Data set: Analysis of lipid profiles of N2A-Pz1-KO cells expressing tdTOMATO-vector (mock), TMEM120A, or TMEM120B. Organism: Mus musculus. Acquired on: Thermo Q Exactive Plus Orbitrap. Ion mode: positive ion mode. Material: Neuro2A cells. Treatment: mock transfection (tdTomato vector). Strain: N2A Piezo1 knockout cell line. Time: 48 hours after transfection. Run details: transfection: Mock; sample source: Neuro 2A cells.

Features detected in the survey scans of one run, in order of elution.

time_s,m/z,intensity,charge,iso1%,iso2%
585,439.4250,9.0e4,-,-,-
585,578.2758,7.9e4,-,-,-
585,734.0184,7.5e4,-,-,-
585,587.3546,3.5e5,-,-,-
585,581.4280,2.7e5,1,29,-
585,352.3202,2.2e5,-,-,-
585,1009.6235,1.5e5,1,54,-
585,320.3152,1.4e5,-,-,-
585,486.3450,1.0e5,-,-,-
585,534.2268,9.5e4,-,-,-
585,566.3810,9.0e4,-,-,-
585,966.6514,8.1e4,-,-,-
585,479.9734,7.5e4,-,-,-
586,640.4173,1.8e5,1,44,-
586,689.4907,1.6e5,-,-,-
586,360.2314,1.0e5,-,-,-
586,362.3621,9.8e4,-,-,-
586,981.5900,4.6e5,-,-,-
586,462.2970,3.7e5,-,-,-
586,421.2705,2.7e5,-,-,-
586,1003.5720,1.4e5,-,-,-
586,337.1554,1.2e5,-,-,-
587,483.3158,3.9e5,1,13,-
587,588.3578,1.1e5,-,-,-
587,316.1770,2.3e5,-,-,-
587,689.9922,1.4e5,-,-,-
587,771.4831,1.4e5,-,-,-
587,692.4483,1.0e5,-,-,-
587,374.2894,1.0e5,-,-,-
588,651.4413,1.6e5,-,-,-
588,983.6410,1.5e5,-,-,-
588,1004.5761,9.6e4,-,-,-
588,308.2577,2.6e5,1,27,-
588,1003.7063,1.9e5,1,65,-
588,961.6595,1.5e5,1,69,-
588,443.3335,1.0e5,-,-,-
588,422.2739,8.1e4,-,-,-
589,672.5242,5.3e5,1,39,-
589,594.3519,1.9e5,-,-,-
589,439.2812,1.8e5,-,-,-
589,650.4378,4.0e5,-,-,-
589,694.4641,2.5e5,-,-,-
589,512.3338,2.4e5,-,-,-
589,532.3373,1.9e5,1,32,-
589,667.4776,1.8e5,2,86,-
589,518.2635,1.8e5,-,-,-
589,456.3076,1.7e5,-,-,-
589,520.3159,1.3e5,-,-,-
589,984.6449,8.7e4,-,-,-
589,598.5028,8.3e4,-,-,-
590,463.3007,8.0e4,-,-,-
590,662.4379,7.8e4,-,-,-
590,580.5399,7.6e4,-,-,-
590,576.3048,7.5e4,-,-,-
590,529.5292,6.6e5,1,36,-
590,554.3230,5.0e5,1,34,-
591,654.4328,5.4e5,-,-,-
591,573.5363,9.0e4,-,-,-
591,676.4149,8.6e4,-,-,-
591,586.3444,8.4e4,-,-,-
591,645.4646,1.6e5,2,73,-
591,508.3559,8.7e4,-,-,-
592,347.2615,2.0e5,-,-,-
592,351.2135,1.8e5,-,-,-
592,628.4982,6.9e5,1,33,7
593,655.4362,1.9e5,-,-,-
593,310.2426,1.5e5,-,-,-
593,906.6708,7.7e4,1,45,-
593,358.3097,7.4e4,-,-,-
594,438.2973,5.0e5,1,26,-
594,332.3152,2.9e5,-,-,-
594,324.2890,1.5e5,1,29,-
594,464.4303,1.2e5,-,-,-
594,379.2373,1.0e5,-,-,-
594,695.4674,9.0e4,-,-,-
594,347.2979,8.9e4,-,-,-
594,402.2269,8.7e4,-,-,-
594,580.3843,8.0e4,-,-,-
595,380.3363,2.1e5,1,25,-
595,363.3097,1.7e5,1,28,-
595,554.1750,1.1e5,1,44,-
595,385.2917,3.5e5,1,21,-
595,623.4516,1.7e5,2,71,-
595,377.3254,1.0e5,-,-,-
596,490.4090,8.7e4,-,-,-
596,394.3520,5.8e5,1,26,-
596,552.3052,5.4e5,1,30,-
596,311.2577,1.5e5,1,22,-
596,985.6237,9.4e4,-,-,-
596,365.3044,8.9e4,-,-,-
596,399.3073,8.5e4,-,-,-
597,412.4142,1.0e5,1,32,-
597,374.3622,3.8e5,1,24,-
598,584.4723,7.0e5,1,35,8
598,351.2499,4.3e5,-,-,-
598,329.2680,4.0e5,1,23,-
598,346.2945,3.0e5,-,-,-
598,514.3496,2.5e5,1,28,-
598,862.6446,9.4e4,-,-,-
598,359.3302,9.1e4,-,-,-
